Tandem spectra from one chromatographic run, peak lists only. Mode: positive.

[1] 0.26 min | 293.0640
{196.879:999; 112.896:192; 174.896:183; 114.894:139; 180.905:123; 203.052:121; 198.876:84; 142.949:41; 212.857:40; 84.082:36; 124.937:36; 164.930:36; 218.100:35; 156.885:34; 216.125:31}

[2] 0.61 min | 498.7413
{155.082:999; 127.087:909; 244.129:366; 342.186:358; 156.085:271; 226.119:233; 341.182:227; 70.066:215; 245.133:210; 128.090:142; 129.103:135; 398.168:113; 252.135:108; 253.137:86; 147.077:82; 126.055:81; 195.113:67; 496.258:67}

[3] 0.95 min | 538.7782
{127.087:999; 155.082:984; 244.130:396; 226.120:367; 461.741:246; 70.066:220; 129.103:206; 283.141:159; 340.162:155; 462.242:139; 252.135:134; 147.077:115; 156.085:98; 128.090:92; 198.125:91; 413.215:76; 454.206:76; 126.056:73}

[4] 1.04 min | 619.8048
{540.008:999; 155.083:711; 127.087:516; 477.991:295; 558.019:285; 455.988:209; 244.129:180; 475.993:147; 592.787:142; 393.971:140; 252.134:138; 415.974:133; 235.110:128; 500.746:126; 331.955:122; 593.289:121; 577.781:117; 413.977:111}

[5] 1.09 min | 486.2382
{127.087:999; 155.081:775; 486.234:758; 244.128:488; 70.066:327; 162.104:322; 110.073:283; 477.219:237; 449.224:224; 147.077:206; 335.148:151; 484.185:140; 226.118:133; 283.141:126; 340.160:126; 429.205:109; 245.133:106; 478.221:102}

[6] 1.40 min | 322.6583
{110.072:999; 228.979:543; 136.932:410; 246.988:287; 154.943:247; 172.953:171; 136.076:114; 190.962:94; 231.123:91; 239.115:91; 197.104:89; 194.091:85; 93.048:85; 140.069:79; 119.049:76; 84.083:75; 155.094:71; 83.062:58}

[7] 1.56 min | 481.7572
{127.087:999; 155.081:530; 244.128:385; 226.119:323; 110.073:250; 129.103:237; 468.257:170; 186.123:166; 115.089:165; 70.067:150; 404.724:142; 340.161:137; 147.078:130; 243.149:127; 356.187:100; 198.123:93; 353.194:90; 453.748:87}

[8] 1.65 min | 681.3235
{681.323:999; 398.204:345; 495.256:289; 602.246:176; 357.180:155; 327.171:149; 632.258:149; 319.173:148; 266.115:135; 143.117:132; 503.239:130; 355.169:117; 301.155:111; 230.139:96; 367.164:90; 496.264:89; 171.116:73; 385.180:70}

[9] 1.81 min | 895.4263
{895.426:999; 652.304:235; 244.130:118; 565.271:80; 155.082:80; 380.192:79; 653.307:71; 741.355:67; 331.164:51; 635.287:43; 548.244:37; 454.238:35; 634.297:34; 127.088:32; 437.218:30; 566.278:26; 498.237:25; 508.255:24}

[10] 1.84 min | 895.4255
{895.427:999; 652.305:219; 565.273:101; 244.130:101; 653.309:93; 155.082:82; 741.350:73; 380.193:72; 635.281:54; 634.295:54; 437.217:42; 878.407:39; 331.162:35; 508.249:30; 323.173:29; 548.252:28; 877.422:28; 566.276:28}

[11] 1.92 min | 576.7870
{235.109:999; 253.119:797; 155.083:720; 127.087:705; 205.099:675; 549.770:586; 244.131:494; 263.101:485; 534.765:405; 233.094:359; 508.219:315; 226.119:288; 535.267:285; 281.114:242; 497.749:228; 70.067:225; 370.196:219; 418.725:218}

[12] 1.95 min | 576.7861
{155.082:999; 235.110:995; 205.098:924; 253.120:888; 127.088:874; 263.103:864; 549.771:559; 550.274:518; 226.120:460; 534.769:438; 233.093:435; 244.133:372; 508.217:372; 138.054:366; 70.067:314; 236.109:304; 514.279:240; 206.098:236}

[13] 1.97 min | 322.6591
{110.072:999; 136.931:365; 154.943:293; 228.979:242; 172.954:140; 246.990:140; 121.040:78; 118.920:69; 176.120:66; 136.077:64; 190.962:64; 93.044:62; 85.085:58; 229.019:56; 70.066:55; 135.069:55; 195.114:47; 234.108:47}

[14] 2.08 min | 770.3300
{770.330:999; 159.077:707; 463.226:682; 240.135:662; 720.325:465; 302.134:430; 591.281:410; 373.173:337; 159.114:253; 761.824:243; 215.101:236; 406.205:210; 131.083:209; 464.226:183; 691.296:178; 72.083:173; 761.331:171; 343.129:161}

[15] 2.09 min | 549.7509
{127.087:999; 155.082:900; 244.130:797; 147.078:232; 70.067:185; 472.715:175; 252.134:129; 156.085:115; 226.122:110; 245.133:104; 195.113:81; 126.056:81; 130.050:78; 424.191:69; 473.216:67; 128.091:65; 227.100:62; 420.225:58}

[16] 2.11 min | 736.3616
{736.360:999; 110.072:205; 727.852:145; 197.104:138; 728.351:121; 663.327:120; 257.126:111; 214.132:104; 599.296:103; 585.301:100; 607.810:98; 496.263:87; 412.194:77; 663.824:75; 258.108:70; 585.801:69; 608.312:69; 599.800:68}

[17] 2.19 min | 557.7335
{557.733:999; 127.087:435; 549.218:402; 496.710:383; 422.175:360; 372.143:317; 358.148:317; 155.083:306; 538.231:302; 381.156:297; 493.703:296; 380.657:281; 422.677:263; 549.723:250; 552.231:216; 445.179:195; 535.223:168; 436.673:168}

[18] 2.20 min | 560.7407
{560.741:999; 422.174:238; 557.732:225; 496.714:205; 127.087:191; 538.232:176; 558.233:168; 497.217:153; 549.221:150; 372.143:150; 380.654:135; 358.146:113; 538.734:102; 155.082:100; 558.735:99; 422.676:99; 381.153:92; 552.229:80}

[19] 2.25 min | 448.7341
{127.087:999; 155.082:752; 388.196:270; 70.066:248; 420.222:206; 323.170:125; 389.191:122; 402.212:121; 244.131:100; 126.055:99; 128.090:87; 252.135:78; 147.077:73; 371.697:73; 156.085:72; 291.142:71; 292.127:69; 349.184:54}

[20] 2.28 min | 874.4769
{874.477:999; 477.282:164; 720.403:153; 631.355:122; 155.082:108; 380.230:106; 252.135:95; 623.352:78; 349.187:71; 721.407:52; 478.285:47; 632.357:45; 624.354:35; 127.087:27; 283.177:26; 381.232:23; 526.298:21; 503.261:19}

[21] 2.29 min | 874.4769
{874.477:999; 477.282:161; 720.404:149; 380.230:131; 631.356:125; 155.082:121; 252.135:110; 623.351:98; 349.188:76; 721.408:56; 478.284:52; 632.359:46; 127.087:30; 283.178:29; 624.354:26; 244.132:25; 503.261:24; 372.227:20}

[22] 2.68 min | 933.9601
{933.959:999; 244.129:442; 155.081:432; 127.087:269; 331.161:134; 856.923:110; 857.422:106; 252.134:88; 812.400:69; 245.132:55; 857.923:54; 147.076:52; 812.899:50; 747.391:50; 204.087:50; 925.447:47; 156.084:39; 925.954:37}

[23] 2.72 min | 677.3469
{155.079:999; 127.085:730; 244.126:435; 380.222:289; 252.130:268; 129.101:264; 126.054:258; 283.171:249; 70.065:225; 226.115:221; 195.110:198; 157.095:196; 283.136:132; 477.271:131; 349.182:125; 167.115:124; 98.059:113; 147.075:105}

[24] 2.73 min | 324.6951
{110.070:999; 120.079:788; 70.064:688; 225.169:615; 112.086:605; 232.138:605; 251.163:532; 183.147:464; 115.085:415; 86.095:345; 175.118:316; 157.105:279; 197.100:267; 242.192:250; 172.106:247; 140.081:229; 215.111:218; 166.083:215}

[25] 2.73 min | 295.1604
{136.073:999; 119.048:264; 91.053:256; 137.076:131; 110.068:128; 84.079:63; 86.096:56; 118.063:55; 176.114:47; 112.077:39; 120.053:36; 70.065:35; 157.107:33; 129.100:29; 93.044:28; 166.059:27; 167.115:26; 124.088:25}

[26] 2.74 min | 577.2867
{155.076:999; 127.082:689; 500.253:292; 252.126:250; 403.205:239; 500.755:194; 70.064:167; 195.107:150; 451.730:149; 126.051:146; 349.174:129; 403.706:123; 354.681:111; 226.111:106; 167.112:94; 156.079:93; 213.116:91; 452.229:84}

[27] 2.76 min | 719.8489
{155.076:999; 127.082:711; 244.121:635; 380.216:499; 226.111:386; 126.051:356; 283.130:317; 129.098:316; 283.166:295; 195.106:283; 70.064:249; 252.125:241; 477.263:240; 623.330:200; 167.112:158; 198.116:148; 598.800:148; 599.302:143}

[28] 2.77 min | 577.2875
{155.076:999; 127.082:781; 252.125:275; 70.063:218; 500.253:210; 403.205:205; 126.051:179; 500.755:159; 195.106:152; 349.175:128; 226.111:126; 213.116:113; 354.679:112; 451.730:107; 167.112:106; 244.121:104; 403.708:101; 380.214:100}

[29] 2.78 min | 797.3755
{226.110:999; 244.121:991; 380.215:949; 155.076:924; 127.082:687; 283.130:636; 740.355:506; 740.021:399; 129.098:393; 354.165:393; 525.221:387; 623.327:380; 283.167:374; 740.688:356; 195.106:349; 126.051:347; 70.063:315; 252.126:305}

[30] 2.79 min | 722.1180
{155.078:999; 244.124:958; 127.084:718; 380.220:464; 252.128:272; 477.268:255; 70.064:252; 195.109:243; 126.053:242; 129.099:239; 283.170:234; 147.073:233; 226.114:221; 283.134:165; 167.114:132; 623.335:126; 349.179:125; 245.127:123}

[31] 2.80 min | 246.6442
{232.135:999; 120.078:754; 86.095:595; 197.099:414; 115.084:395; 112.085:347; 140.079:339; 158.088:291; 70.065:289; 173.088:258; 116.068:231; 95.059:227; 175.115:194; 215.108:170; 155.079:150; 138.055:133; 127.084:128; 124.084:119}

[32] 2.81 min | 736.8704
{155.078:999; 127.084:677; 244.124:584; 380.219:539; 226.114:530; 70.064:393; 129.100:389; 283.134:388; 126.052:383; 283.170:367; 195.109:299; 252.129:255; 477.266:253; 157.094:218; 198.118:194; 167.114:191; 266.108:183; 147.073:163}

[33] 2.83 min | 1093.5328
{1093.532:999; 244.125:367; 380.223:174; 155.079:138; 1069.509:137; 727.345:134; 283.137:118; 755.849:115; 1069.009:115; 226.115:111; 663.318:110; 477.272:105; 126.053:104; 1089.030:92; 195.111:89; 727.847:88; 204.084:84; 127.085:84}

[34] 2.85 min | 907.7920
{907.790:999; 244.127:917; 380.224:507; 157.096:390; 226.117:296; 185.090:249; 155.080:248; 283.138:239; 598.818:234; 283.173:230; 720.394:224; 477.276:214; 623.343:208; 457.753:203; 599.318:189; 817.446:179; 126.054:161; 195.112:160}

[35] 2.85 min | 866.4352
{226.117:999; 244.127:988; 283.137:644; 380.224:629; 155.080:594; 127.085:423; 129.101:388; 283.173:349; 70.065:335; 126.054:313; 157.096:301; 477.273:293; 198.122:275; 115.086:253; 195.111:249; 252.132:230; 266.111:212; 185.090:199}

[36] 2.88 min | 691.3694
{226.124:999; 157.101:801; 155.085:785; 283.146:775; 380.235:712; 70.067:644; 129.105:631; 127.090:543; 283.182:474; 185.096:387; 195.117:375; 126.058:372; 198.128:356; 266.120:333; 252.139:311; 477.262:305; 662.370:296; 115.089:280}

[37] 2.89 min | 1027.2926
{155.085:999; 244.134:945; 127.090:672; 226.124:666; 283.146:587; 380.237:583; 1027.293:541; 252.140:424; 1024.745:408; 1024.939:394; 1024.540:383; 477.290:357; 558.276:353; 1025.143:300; 195.117:292; 70.068:290; 477.261:262; 833.404:253}

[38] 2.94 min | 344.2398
{89.064:999; 133.091:821; 110.076:195; 177.119:147; 327.211:140; 87.048:89; 90.067:68; 129.106:53; 283.187:48; 120.086:41; 141.110:34; 157.115:33; 86.100:31; 134.097:31; 231.133:31; 91.065:30; 176.087:29}

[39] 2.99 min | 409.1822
{136.067:999; 250.103:370; 146.051:312; 233.078:197; 191.070:147; 188.058:122; 137.071:94; 205.083:86; 216.052:86; 107.042:58; 121.058:53; 287.121:46; 295.145:46; 86.091:45; 85.035:42; 119.042:41; 198.042:38; 251.104:37}

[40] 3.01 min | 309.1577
{136.070:999; 120.076:534; 225.161:519; 242.151:393; 183.140:271; 112.082:270; 115.082:263; 119.044:260; 91.050:217; 197.095:201; 157.101:149; 301.684:143; 70.063:112; 140.076:110; 172.099:110; 137.073:109; 270.181:106; 299.207:101}

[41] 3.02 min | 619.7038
{226.109:999; 70.063:522; 157.090:393; 115.082:368; 169.090:320; 283.127:319; 198.115:305; 155.075:274; 141.096:270; 354.161:250; 341.169:221; 337.136:215; 243.135:201; 323.158:197; 195.105:191; 101.067:189; 380.177:187; 84.041:183}

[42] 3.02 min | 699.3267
{226.109:999; 70.063:434; 354.161:336; 157.091:289; 115.082:262; 198.115:246; 155.075:234; 169.090:224; 141.096:222; 283.128:213; 337.135:203; 341.168:199; 243.134:196; 636.314:187; 590.037:169; 635.980:168; 297.142:167; 127.082:162}

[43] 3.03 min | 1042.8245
{1042.824:999; 155.075:416; 226.109:281; 127.081:271; 451.245:171; 354.162:142; 915.451:122; 297.143:116; 252.123:110; 914.953:107; 991.465:89; 1007.130:88; 283.128:84; 1006.796:82; 908.089:78; 213.114:75; 70.063:69; 380.208:61}

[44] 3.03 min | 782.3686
{226.109:999; 155.075:299; 70.062:293; 354.162:247; 297.143:243; 127.081:235; 743.698:214; 198.115:207; 157.090:205; 115.082:205; 743.362:204; 283.127:190; 451.244:182; 744.031:167; 337.137:141; 169.091:138; 610.637:135; 126.049:128}

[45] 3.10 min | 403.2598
{173.131:999; 86.098:410; 201.126:191; 203.141:131; 174.134:100; 128.109:47; 199.183:34; 87.101:26; 87.057:22; 202.129:20}

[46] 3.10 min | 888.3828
{365.150:999; 202.085:569; 478.235:413; 888.381:264; 411.155:202; 366.153:190; 136.078:184; 641.299:160; 479.238:111; 524.240:110; 249.163:106; 277.158:106; 248.091:105; 279.102:89; 450.240:83; 337.155:82; 461.209:75; 433.213:74}

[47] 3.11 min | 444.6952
{136.078:999; 202.084:598; 157.063:187; 133.063:166; 365.147:151; 185.059:134; 320.127:113; 115.053:111; 174.089:110; 137.082:91; 88.040:82; 249.160:76; 231.066:74; 119.051:67; 110.073:67; 203.088:65; 167.047:65; 86.098:65}

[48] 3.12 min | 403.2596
{173.131:999; 86.098:494; 201.126:181; 203.142:129; 174.134:102; 128.109:50; 199.184:40; 87.101:23; 87.057:20}

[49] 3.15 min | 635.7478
{537.769:999; 538.272:672; 586.758:496; 435.277:439; 175.122:388; 587.260:347; 494.253:291; 563.372:232; 288.206:207; 538.772:197; 494.754:197; 254.081:170; 129.104:168; 268.096:151; 445.745:147; 436.279:130; 528.765:124; 587.762:101}

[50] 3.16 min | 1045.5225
{213.126:999; 495.261:589; 226.122:539; 354.182:437; 945.488:377; 451.235:375; 270.149:307; 297.159:276; 283.144:228; 946.491:222; 155.084:218; 747.385:178; 496.263:169; 214.130:136; 380.234:128; 243.148:128; 733.370:116; 127.089:107}

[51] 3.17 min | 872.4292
{213.126:999; 226.122:796; 155.084:427; 495.261:424; 451.235:416; 354.181:399; 283.144:338; 270.148:310; 297.159:243; 127.089:206; 380.197:180; 747.385:176; 115.089:165; 70.067:136; 214.129:135; 496.265:133; 340.203:131; 602.777:130}

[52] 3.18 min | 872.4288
{213.126:999; 226.121:791; 451.234:450; 495.261:441; 155.084:393; 354.181:336; 283.144:297; 270.148:265; 297.160:225; 70.067:217; 127.089:192; 747.385:188; 380.198:166; 340.201:154; 602.776:154; 115.088:147; 198.127:140; 337.155:128}

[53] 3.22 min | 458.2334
{136.078:999; 249.163:238; 86.098:108; 137.082:99; 110.073:59; 91.056:44; 120.083:44; 119.052:41; 250.165:36; 295.168:36; 182.085:35; 165.056:27; 116.072:20}

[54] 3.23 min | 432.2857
{136.078:999; 192.105:588; 166.089:267; 237.126:253; 120.083:145; 267.137:138; 202.089:99; 89.061:98; 133.088:90; 137.081:84; 193.107:73; 187.147:66; 119.051:55; 265.122:48; 249.126:46; 175.090:45; 221.131:41; 74.062:32}

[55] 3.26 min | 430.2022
{136.078:999; 192.104:628; 166.089:273; 237.127:227; 120.083:142; 267.138:125; 187.148:110; 137.081:90; 175.090:67; 202.088:63; 119.051:58; 91.055:56; 221.129:50; 215.140:48; 193.107:47; 174.096:43; 249.126:40; 268.140:35}

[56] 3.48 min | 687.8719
{687.872:999; 480.286:166; 229.156:107; 383.233:65; 618.316:55; 631.330:50; 70.067:48; 481.288:46; 434.238:44; 268.142:40; 631.829:39; 286.180:37; 240.147:33; 252.136:33; 129.105:32; 496.763:31; 497.262:31; 155.084:28}

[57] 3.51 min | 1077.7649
{244.132:999; 932.990:699; 933.494:580; 740.389:444; 933.997:416; 582.257:385; 740.053:370; 697.285:353; 226.122:338; 740.723:332; 354.180:330; 622.666:287; 622.330:282; 796.348:274; 283.144:267; 623.360:260; 453.213:260; 380.232:224}

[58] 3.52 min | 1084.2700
{244.131:999; 932.993:339; 933.496:307; 697.283:293; 582.256:280; 226.121:275; 380.234:253; 740.387:242; 748.729:224; 623.352:223; 283.143:204; 740.053:198; 622.335:192; 749.064:183; 453.214:175; 740.727:161; 244.096:157; 354.182:149}

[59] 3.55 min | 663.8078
{245.116:999; 136.076:200; 246.119:139; 193.099:121; 389.185:80; 278.116:76; 155.084:76; 70.067:72; 221.095:67; 446.210:60; 169.134:56; 233.131:54; 318.149:53; 335.175:47; 261.126:35; 101.074:33; 311.141:32; 278.154:31}

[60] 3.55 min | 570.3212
{136.076:999; 110.073:498; 570.321:486; 279.138:195; 70.067:161; 217.136:155; 183.151:142; 211.146:138; 106.052:137; 145.064:118; 226.117:110; 112.089:108; 163.073:105; 221.097:100; 197.130:100; 91.054:92; 119.050:89; 258.109:89}

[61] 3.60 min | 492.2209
{136.077:999; 106.052:141; 137.082:139; 334.172:139; 120.083:137; 277.143:112; 145.063:111; 110.072:93; 119.050:72; 423.213:71; 91.056:68; 217.135:61; 320.173:58; 294.169:57; 393.705:56; 70.067:52; 121.084:49; 245.129:48}

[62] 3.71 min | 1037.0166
{244.132:999; 389.185:209; 857.416:160; 292.131:155; 355.164:153; 632.309:151; 147.078:134; 245.135:120; 488.253:108; 614.296:107; 858.423:81; 842.409:77; 226.120:61; 551.288:56; 390.187:52; 354.179:52; 227.104:52; 633.313:51}

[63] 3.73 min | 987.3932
{938.403:999; 941.413:962; 938.905:915; 987.393:733; 941.912:678; 939.406:590; 86.098:344; 942.417:267; 203.140:248; 939.910:238; 500.310:236; 582.254:174; 298.179:165; 942.912:152; 930.394:137; 339.167:135; 411.263:133; 453.215:132}

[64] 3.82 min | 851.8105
{229.157:999; 805.833:274; 230.159:210; 802.821:159; 803.327:140; 639.214:132; 806.330:129; 244.131:128; 639.711:87; 851.804:86; 136.076:79; 350.213:69; 806.838:67; 226.120:59; 455.181:57; 389.185:56; 70.067:51; 355.164:47}

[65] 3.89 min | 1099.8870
{244.131:999; 389.182:182; 245.135:125; 147.078:125; 632.307:102; 856.940:93; 856.438:85; 355.164:81; 857.428:75; 354.178:63; 226.121:62; 758.384:61; 614.297:55; 390.187:54; 227.105:54; 758.884:52; 261.126:51; 70.067:48}

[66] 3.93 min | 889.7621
{244.131:999; 389.184:302; 355.164:207; 226.120:155; 147.078:149; 614.296:134; 245.134:127; 857.420:117; 136.077:109; 227.105:97; 233.131:91; 261.125:85; 632.305:80; 858.420:73; 278.152:69; 615.296:67; 886.374:64; 390.188:56}

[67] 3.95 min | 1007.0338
{1007.034:999; 1005.476:94; 585.306:92; 263.141:72; 1005.222:56; 136.078:52; 355.165:49; 389.182:49; 226.121:47; 1004.972:46; 204.088:46; 586.306:33; 614.297:32; 323.177:31; 244.132:29; 390.183:26; 292.132:24; 826.382:24}

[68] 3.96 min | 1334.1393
{244.132:999; 857.418:375; 632.309:322; 389.183:305; 1082.494:257; 858.419:168; 245.134:158; 614.298:156; 886.379:132; 1083.497:132; 147.078:118; 633.311:96; 372.189:93; 355.163:86; 226.120:76; 354.180:71; 1230.607:65; 261.126:64}

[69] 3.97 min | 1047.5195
{244.131:999; 389.185:198; 147.078:130; 245.134:126; 355.163:126; 226.120:109; 614.297:90; 227.104:68; 632.306:62; 857.418:55; 261.125:52; 233.130:52; 778.389:51; 390.189:46; 680.330:45; 278.152:44; 354.178:44; 615.293:40}

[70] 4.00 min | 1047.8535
{244.131:999; 389.183:202; 226.120:144; 147.077:123; 245.133:106; 355.164:102; 614.296:90; 857.412:73; 227.105:61; 486.239:59; 233.130:57; 390.184:54; 407.195:51; 354.179:50; 728.367:49; 310.217:47; 136.077:47; 211.144:46}

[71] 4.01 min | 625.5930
{622.031:999; 623.035:408; 540.007:197; 624.035:99; 120.082:65; 477.993:59; 393.973:56; 475.995:53; 558.019:52; 136.077:43; 413.982:42; 541.011:39; 338.205:35; 455.988:34; 386.724:31; 289.947:30; 415.972:28; 331.956:28}

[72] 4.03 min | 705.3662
{225.099:999; 399.261:348; 235.120:310; 372.167:292; 110.072:283; 155.082:275; 268.167:247; 501.211:244; 705.361:242; 614.293:223; 197.104:214; 226.101:152; 136.077:144; 208.072:138; 424.704:137; 240.174:135; 562.326:119; 166.062:117}

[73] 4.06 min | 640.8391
{333.065:999; 263.141:322; 334.066:96; 264.143:56; 323.174:55; 533.308:43; 585.306:39; 212.141:36; 70.066:32; 233.130:32; 335.060:29; 226.120:27; 505.316:25; 434.277:24; 136.078:22; 534.308:22; 462.273:21; 166.088:21}

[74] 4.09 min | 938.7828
{244.131:999; 389.184:306; 355.164:250; 147.078:164; 226.120:136; 857.418:128; 614.295:110; 227.105:108; 245.133:99; 136.076:92; 632.309:82; 390.188:69; 233.130:67; 728.363:62; 354.180:57; 615.295:56; 261.124:55; 278.154:53}

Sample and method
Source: Homo sapiens
MS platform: maXis
Run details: time: time point 4; material: saliva; extract: methanol
Study: SEED - Saliva Metabolomics
Accession: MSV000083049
